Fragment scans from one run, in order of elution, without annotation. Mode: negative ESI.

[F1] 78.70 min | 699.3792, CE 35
strong (>30%): 653.330 654.334
weak (<5%): 668.297

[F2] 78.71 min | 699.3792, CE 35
strong (>30%): 654.765 655.383
medium (5-30%): 398.255 399.261 493.432 613.376 617.154 625.288 653.792 657.112 682.334
weak (<5%): 297.337 605.051

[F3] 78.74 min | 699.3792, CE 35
strong (>30%): 655.381
medium (5-30%): 463.457 654.086 657.351
weak (<5%): 339.200

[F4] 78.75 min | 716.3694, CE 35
strong (>30%): 461.514 554.427 593.564 644.240 653.454 661.067 673.270 679.960 686.726 697.401 698.953 699.922 700.571
medium (5-30%): 230.971 267.117 500.519 523.494 670.114 688.986

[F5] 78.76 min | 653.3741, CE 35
strong (>30%): 397.220 398.257 415.221
medium (5-30%): 235.232 305.100 416.248

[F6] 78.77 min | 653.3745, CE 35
strong (>30%): 397.240 398.217 415.327
medium (5-30%): 305.068 416.206
weak (<5%): 286.970 608.275

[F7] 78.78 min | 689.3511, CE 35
strong (>30%): 397.269 415.295 653.237
medium (5-30%): 305.263 653.960
weak (<5%): 631.747

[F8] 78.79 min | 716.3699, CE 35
strong (>30%): 236.750 467.315 559.279 636.685 669.724 697.699 698.496 702.683
medium (5-30%): 365.185 391.377 410.126 426.278 460.469 462.363 464.257 531.590 549.064 563.286 593.572 641.949 670.518 672.050 679.725 687.544 710.091

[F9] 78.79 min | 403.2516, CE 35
strong (>30%): 339.271 357.219
medium (5-30%): 289.241 297.262 359.042 385.361
weak (<5%): 321.299 395.108

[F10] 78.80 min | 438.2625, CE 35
strong (>30%): 241.227

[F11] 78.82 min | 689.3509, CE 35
strong (>30%): 397.250 653.275
medium (5-30%): 235.236 253.188 415.266 538.980
weak (<5%): 305.106

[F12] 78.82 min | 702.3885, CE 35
strong (>30%): 656.231
medium (5-30%): 253.984 446.145 464.378 653.681 654.865 666.466 674.276
weak (<5%): 396.806 399.404 408.111 433.381

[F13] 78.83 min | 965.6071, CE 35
strong (>30%): 397.352 415.508 653.295
medium (5-30%): 292.326 361.332 484.366 593.174 621.337 636.447 785.140 821.852 854.837 872.554 878.658 904.298 947.038 948.626
weak (<5%): 691.418

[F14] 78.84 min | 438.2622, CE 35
strong (>30%): 241.237

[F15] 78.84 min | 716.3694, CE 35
strong (>30%): 421.430 605.450 636.318 645.616 674.126 698.352
medium (5-30%): 213.795 337.798 365.111 380.391 544.721 617.309 629.417 633.388 637.337 673.367 681.401 690.268

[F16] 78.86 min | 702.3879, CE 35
strong (>30%): 655.305 656.335
medium (5-30%): 400.130 464.162 683.369 684.545

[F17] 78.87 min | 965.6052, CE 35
strong (>30%): 311.330 397.232 415.253 653.320 921.240 947.560
medium (5-30%): 287.179 293.334 388.175 525.282 637.935 703.408 771.618 793.403 859.451 937.470
weak (<5%): 476.349

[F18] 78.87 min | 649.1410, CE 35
strong (>30%): 605.324
medium (5-30%): 216.105 448.065 552.214 630.096
weak (<5%): 631.166

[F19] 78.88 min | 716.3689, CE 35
strong (>30%): 294.990 322.898 386.043 563.073 565.272 616.774 636.750 637.785 673.314 680.758 700.401
medium (5-30%): 255.285 403.257 404.413 461.224 533.657 577.371 609.674 639.395 648.224 655.488 658.424 673.942 699.623

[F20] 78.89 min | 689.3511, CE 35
strong (>30%): 397.192 398.268 416.242 654.391
medium (5-30%): 286.991 288.270 415.440 653.410
weak (<5%): 305.131 443.084

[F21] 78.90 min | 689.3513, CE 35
strong (>30%): 397.297 398.292 654.410
medium (5-30%): 380.034 401.321 415.291 416.407 445.729 457.427 554.315 653.338 676.037
weak (<5%): 235.080 293.252 324.254 637.813

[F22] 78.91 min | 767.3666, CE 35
strong (>30%): 721.262
medium (5-30%): 387.166 458.443 459.241 511.057 526.204 543.228 597.608 623.354 637.639 658.660 679.212 691.611 723.283 731.647 739.575 749.493
weak (<5%): 617.537 683.182

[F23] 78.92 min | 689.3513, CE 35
strong (>30%): 397.164 415.213 653.283
medium (5-30%): 398.128 399.116 410.954 654.271 655.325 673.179
weak (<5%): 645.380

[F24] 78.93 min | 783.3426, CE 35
strong (>30%): 699.079 737.139
medium (5-30%): 306.078 339.229 453.345 644.389 653.226 713.600 765.290 766.153
weak (<5%): 452.357 731.380 747.903

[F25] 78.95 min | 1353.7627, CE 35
strong (>30%): 761.006 1253.777 1309.645

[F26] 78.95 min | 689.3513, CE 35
strong (>30%): 397.166 415.260 653.291
medium (5-30%): 235.209 287.235 305.113 398.137 399.241 654.492 655.233 673.633
weak (<5%): 417.377 659.345

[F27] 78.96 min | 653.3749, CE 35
strong (>30%): 397.201 398.124 399.273 416.248 417.315
medium (5-30%): 235.029 236.178 287.116 288.207 305.227 415.122 447.344 619.226 627.213

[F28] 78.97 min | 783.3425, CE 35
strong (>30%): 653.400 699.305 737.211
medium (5-30%): 273.229 306.019 339.047 452.242 453.407 473.850 619.556 648.727 681.531 703.137 707.600 721.650 732.242 737.952 739.191 745.313 747.493 764.808
weak (<5%): 253.791 610.083 765.590

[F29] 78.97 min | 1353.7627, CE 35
strong (>30%): 571.801 1333.691

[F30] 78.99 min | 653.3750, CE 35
strong (>30%): 397.272 398.109 399.206
medium (5-30%): 415.355 416.272 417.154 447.240 627.224
weak (<5%): 235.153

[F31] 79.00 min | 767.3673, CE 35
strong (>30%): 437.099 721.221 749.725
medium (5-30%): 287.224 435.732 443.739 507.479 528.965 612.729 627.061 640.704 653.484 698.395 715.636
weak (<5%): 265.296 351.334 454.951 685.551

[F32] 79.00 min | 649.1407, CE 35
strong (>30%): 605.301
medium (5-30%): 281.921 561.302 589.320 602.789
weak (<5%): 448.320 631.446

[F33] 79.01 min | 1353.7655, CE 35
strong (>30%): 1271.101
medium (5-30%): 879.537 1205.911

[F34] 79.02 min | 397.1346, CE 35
strong (>30%): 235.059 277.275 287.197 305.210 323.122 361.064 379.037
medium (5-30%): 122.980 124.948 127.138 142.906 148.948 161.041 168.977 178.893 185.045 199.178 217.158 221.079 245.227 253.194 263.208 269.249 303.078 311.157 313.372 333.287 337.063 353.286 354.822
weak (<5%): 128.849 166.933 336.212 362.255

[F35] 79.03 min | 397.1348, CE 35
strong (>30%): 235.079 277.194 287.184 305.179 323.223 361.266 379.194
medium (5-30%): 124.930 131.027 142.971 157.145 161.011 179.107 192.963 198.880 203.173 217.065 221.204 237.254 245.260 253.197 263.031 276.247 313.351 335.129 337.026 343.226 351.100 352.429 353.307
weak (<5%): 135.063 140.852 148.965 188.932 331.091

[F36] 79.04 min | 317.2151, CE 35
strong (>30%): 299.320

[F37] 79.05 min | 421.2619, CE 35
strong (>30%): 325.236 339.336 357.318 375.197
medium (5-30%): 179.150 227.154 273.283 287.311 317.103 321.133 341.341 374.372 377.346 403.347
weak (<5%): 311.312

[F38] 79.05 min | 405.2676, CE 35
strong (>30%): 359.292 387.383
medium (5-30%): 341.412

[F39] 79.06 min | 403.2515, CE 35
strong (>30%): 339.326 357.095 385.306
medium (5-30%): 199.110 359.676 367.413
weak (<5%): 291.305 313.123

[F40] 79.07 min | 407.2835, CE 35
strong (>30%): 389.405
medium (5-30%): 343.417 361.297

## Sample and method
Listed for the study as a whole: Petroselinum crispum, blank sample
Mass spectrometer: LTQ-FT (Thermo Fisher Scientific)
This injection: cultivar: Paramount; tissue: shoot; organism: Petroselinum crispum; treatment: cultivation shelf grown
Project: LC-MS analysis of parsley
Repository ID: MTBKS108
